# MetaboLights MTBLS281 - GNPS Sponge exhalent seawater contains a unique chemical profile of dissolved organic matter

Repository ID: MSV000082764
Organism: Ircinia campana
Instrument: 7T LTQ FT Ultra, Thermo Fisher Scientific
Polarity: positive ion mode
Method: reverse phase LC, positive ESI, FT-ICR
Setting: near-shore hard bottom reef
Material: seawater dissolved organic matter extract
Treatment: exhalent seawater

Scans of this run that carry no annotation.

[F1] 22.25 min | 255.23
151.1318 635, 157.0971 929, 171.1141 854, 173.1071 407, 181.1647 702, 185.1939 495, 197.1464 402, 199.1111 566, 209.1424 470, 213.1695 1021, 227.1221 890, 237.1206 9999

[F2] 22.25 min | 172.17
88.8913 836, 116.0991 3089, 130.0406 9999, 130.9609 674, 144.1007 511, 154.0168 1945

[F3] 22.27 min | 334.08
269.3215 2004, 272.1305 4128, 277.1793 4985, 278.1980 2138, 288.1739 4610, 289.1140 1865, 298.2108 2197, 305.0764 2987, 306.0257 3557, 315.1729 8743, 316.0918 9999

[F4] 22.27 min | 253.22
193.1343 640, 197.0228 1180, 217.2069 1639, 218.1313 402, 235.1164 9999, 236.2200 471, 253.2168 539

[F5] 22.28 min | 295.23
107.1222 428, 108.8814 415, 149.1067 9218, 201.1330 1012, 221.1120 688, 231.1867 607, 235.1947 659, 241.2985 989, 249.1644 628, 253.2276 525, 254.0899 443, 259.2144 2502, 267.1111 691, 277.1172 9999, 277.8375 989

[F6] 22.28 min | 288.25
228.1524 447, 230.2411 651, 232.0457 718, 242.1262 409, 246.2502 679, 247.2949 438, 253.1001 9125, 260.1610 703, 270.1777 3696, 271.0490 9999

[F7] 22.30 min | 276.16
145.9512 1977, 160.0245 950, 188.0177 2128, 202.0929 9999, 220.0587 9432, 258.0690 736, 261.1078 865

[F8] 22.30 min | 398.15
133.1451 653, 172.8779 675, 204.9404 644, 237.0466 763, 292.9743 534, 294.7317 1534, 300.0148 918, 307.0699 531, 316.0198 1023, 317.0962 1073, 318.1462 826, 322.1567 537, 327.3257 781, 334.4068 2126, 335.2383 981, 337.0167 868, 353.2221 2776, 354.2917 1626, 357.1782 497, 362.3511 1001, 362.9643 756, 367.2399 903, 371.1685 503, 379.3553 1077, 380.1481 9999, 381.1275 2549, 384.4712 732, 388.8269 490

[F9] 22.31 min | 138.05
68.9016 1300, 79.9784 470, 92.9175 413, 95.0797 417, 96.0178 9999, 96.9756 2961, 109.0364 428, 110.1180 3100, 119.9841 1306, 121.0510 711, 123.0577 722

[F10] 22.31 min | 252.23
120.9667 479, 142.0907 402, 151.1704 847, 192.2236 570, 193.2474 418, 206.1964 815, 209.9780 567, 217.1221 7919, 234.0672 2473, 235.1535 9999

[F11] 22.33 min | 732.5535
264.2767 1471, 383.4633 1179, 395.2948 4287, 402.1410 3355, 404.1497 4195, 446.8044 1054, 466.0333 3014, 478.3285 1254, 536.4168 7401, 543.6123 726, 550.5662 2506, 554.2836 3574, 574.0381 1149, 615.4540 1202, 633.8392 2854, 636.0312 970, 653.7888 1652, 658.7197 2609, 668.4722 993, 669.8814 944, 672.1709 1905, 687.9454 1991, 694.8074 768, 696.1926 1466, 697.1341 2806, 713.9676 9999, 715.4147 4829

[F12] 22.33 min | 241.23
128.9785 533, 159.1004 665, 183.0144 567, 184.9760 727, 194.9914 1244, 199.1837 1461, 205.1857 1277, 209.0262 415, 213.1837 1586, 223.1688 9999, 224.0545 1185, 227.0711 448

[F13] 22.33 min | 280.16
122.9835 588, 148.9897 2668, 149.8694 2990, 166.8633 9999, 167.9488 6093, 195.1232 490, 204.9329 400, 206.0079 743, 234.1077 845, 236.1488 483, 238.2382 1101, 244.2943 644, 245.2306 1135, 248.1514 570, 252.2100 687, 261.1196 961, 262.0267 5004, 263.2065 5082

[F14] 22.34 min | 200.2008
70.0733 474, 71.0309 969, 72.0528 1061, 73.9313 2229, 83.9347 403, 85.0268 522, 85.9714 641, 87.9617 9999, 88.9338 5615, 97.9167 415, 100.0696 407, 101.0157 469, 101.9125 8505, 103.0108 7436, 108.0353 439, 116.0200 2959, 116.9932 2876, 130.0174 1157, 130.8430 1017, 145.1427 2204, 156.9527 405, 159.0628 2514, 160.1465 667, 173.1280 2780, 183.0671 2593

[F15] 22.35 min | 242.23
159.9271 974, 169.2183 485, 172.0276 660, 174.1025 660, 182.2021 556, 182.8448 736, 186.0396 1255, 196.1673 2090, 197.0560 686, 197.9758 731, 199.1638 519, 199.8894 1331, 206.1259 652, 210.2331 1299, 212.1965 695, 214.0179 1576, 215.2146 1190, 224.0815 9999, 225.2506 3884, 226.0613 604, 227.1019 519, 228.7400 596

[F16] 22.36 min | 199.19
69.0481 1392, 71.9117 788, 80.9579 1974, 82.9952 1872, 83.9554 1536, 96.9498 1612, 98.0347 1735, 101.0800 467, 112.0979 995, 114.9191 1055, 121.0766 1061, 121.9511 1005, 136.0263 572, 139.0377 561, 139.9491 1209, 153.0649 1949, 153.9782 586, 155.0482 980, 157.0739 1739, 157.9718 543, 162.9922 808, 163.8585 675, 167.1392 462, 171.1928 632, 172.1383 495, 181.0370 9999, 181.9723 2117, 184.2204 805

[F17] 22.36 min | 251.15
123.0837 509, 139.0177 446, 158.9537 564, 164.8931 798, 167.1299 706, 176.9886 991, 179.0769 844, 191.0192 7201, 192.0345 435, 193.1463 537, 195.1983 917, 199.0665 408, 200.0918 2250, 204.0741 899, 205.1056 7045, 206.0737 448, 207.1417 445, 209.0528 498, 215.1637 1083, 219.2188 446, 222.2070 421, 223.0876 1411, 232.1315 731, 233.0816 9999, 234.1232 971

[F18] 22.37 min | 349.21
289.1363 760, 295.1431 1954, 303.0971 744, 313.1787 815, 321.1783 542, 331.1538 9999

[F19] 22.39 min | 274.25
89.9997 827, 160.1298 518, 164.1884 494, 190.1457 668, 196.0058 1267, 201.1815 683, 214.0703 1307, 215.9346 1105, 228.2506 1597, 230.2559 1016, 231.1220 1165, 232.0930 1927, 238.2311 561, 241.1748 481, 242.2699 637, 245.0151 876, 246.0622 1116, 256.1465 9999, 257.1389 1891

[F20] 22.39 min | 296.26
149.1152 607, 150.1617 1161, 208.1589 541, 222.0500 560, 228.1522 560, 234.0991 424, 236.9240 798, 240.1495 510, 250.2473 1055, 251.0424 1395, 252.1194 1069, 254.1825 1082, 255.0791 1566, 260.2300 1129, 278.1800 9999, 279.1758 5898, 281.1511 479, 282.2142 466

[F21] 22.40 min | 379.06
201.2143 471, 235.1468 8568, 239.1102 435, 251.0626 513, 252.0327 9999, 319.2589 536, 333.0934 1445, 334.0513 455, 343.3659 452, 347.0400 737, 351.0728 438, 360.1231 1976, 361.0842 5776

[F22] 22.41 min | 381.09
189.1586 401, 193.1771 659, 237.1555 689, 253.1894 945, 254.1552 1196, 261.1215 475, 277.1508 420, 309.1261 1960, 320.1532 447, 321.2129 754, 323.2064 534, 335.0374 1451, 336.2749 631, 337.1783 723, 339.1000 401, 345.2350 796, 349.1445 442, 351.3107 632, 362.1556 1841, 363.1063 9999, 364.1711 991

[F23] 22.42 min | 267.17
98.9093 936, 137.1738 472, 154.8191 2553, 167.0007 593, 185.1974 565, 191.1072 434, 193.1671 407, 195.0594 746, 208.0589 541, 210.8173 5371, 231.1489 490, 239.2369 745, 249.0934 9999, 250.1573 601

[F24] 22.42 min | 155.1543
72.9288 9999, 109.0525 723, 113.8879 2198, 127.0409 518, 136.9868 1241, 138.0182 932

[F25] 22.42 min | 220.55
85.0989 626, 122.0458 489, 125.0862 643, 133.0612 806, 135.9377 1397, 138.8566 576, 148.0863 1074, 149.0692 965, 150.0222 1173, 160.0383 2455, 161.0926 1215, 162.0878 2301, 163.0462 1113, 164.1604 1154, 174.1862 944, 175.1364 2182, 176.2128 505, 177.2134 2049, 178.0859 2380, 188.2165 1170, 191.0784 570, 192.1498 3595, 193.2229 1690, 202.0666 9999, 203.1004 8189, 204.0038 3445, 205.1665 1335, 205.9639 678

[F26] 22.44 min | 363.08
161.1439 493, 163.1150 441, 167.0461 850, 179.9891 463, 218.1154 1321, 235.1663 2629, 235.9735 402, 245.2020 522, 251.0061 662, 275.2730 528, 281.0954 778, 287.1350 597, 290.1154 638, 299.2091 410, 303.2413 760, 304.3217 568, 316.0984 961, 317.0323 1918, 318.3768 643, 319.0431 1048, 320.2253 488, 326.3369 654, 327.2377 776, 331.3545 655, 335.2508 429, 336.1117 501, 343.9195 1786, 345.0620 9999

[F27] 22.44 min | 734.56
292.3655 709, 310.1728 2734, 351.3627 646, 418.2142 422, 473.3155 1715, 479.1589 1908, 506.3274 1090, 526.9938 1341, 588.0505 991, 606.5488 448, 610.2859 408, 613.7189 2239, 635.5048 1825, 644.4904 1226, 645.0613 2306, 650.1642 951, 654.4340 2646, 658.3170 2016, 661.1216 1567, 663.5000 422, 674.4236 2790, 675.9468 926, 680.3248 1511, 698.0858 1534, 698.6199 773, 716.1432 9999, 716.7813 3842

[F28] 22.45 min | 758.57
248.9691 2223, 275.9771 1589, 386.3147 2427, 397.2813 1087, 425.2020 740, 440.5352 884, 465.2935 680, 475.0413 814, 558.5632 1334, 568.3116 3352, 574.0861 3134, 606.5710 1809, 621.5433 863, 624.2617 1831, 628.8221 1135, 631.3972 2849, 645.3137 1352, 696.3006 901, 705.2271 1649, 712.0732 2044, 712.6930 670, 714.4101 2531, 722.2318 1193, 739.2842 1249, 739.8766 1006, 740.4271 4826, 741.1565 9999, 749.9189 3452

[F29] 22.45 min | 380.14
195.2178 854, 206.0654 603, 221.2358 761, 223.0801 555, 234.1601 688, 236.1303 5541, 245.9483 679, 247.2572 674, 252.2627 2293, 253.1304 6967, 264.0208 1681, 273.9462 641, 295.0917 787, 298.3150 746, 302.3080 765, 304.3536 1394, 307.9499 910, 323.2374 685, 334.2063 714, 335.0367 2229, 337.2089 703, 337.9823 620, 344.1496 2096, 347.1743 573, 351.9475 1094, 352.8933 882, 362.1310 9999, 363.0764 1406

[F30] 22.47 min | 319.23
255.1490 434, 259.2178 500, 261.1086 406, 273.1776 1821, 274.2229 415, 283.1375 814, 291.0172 556, 301.1053 9999
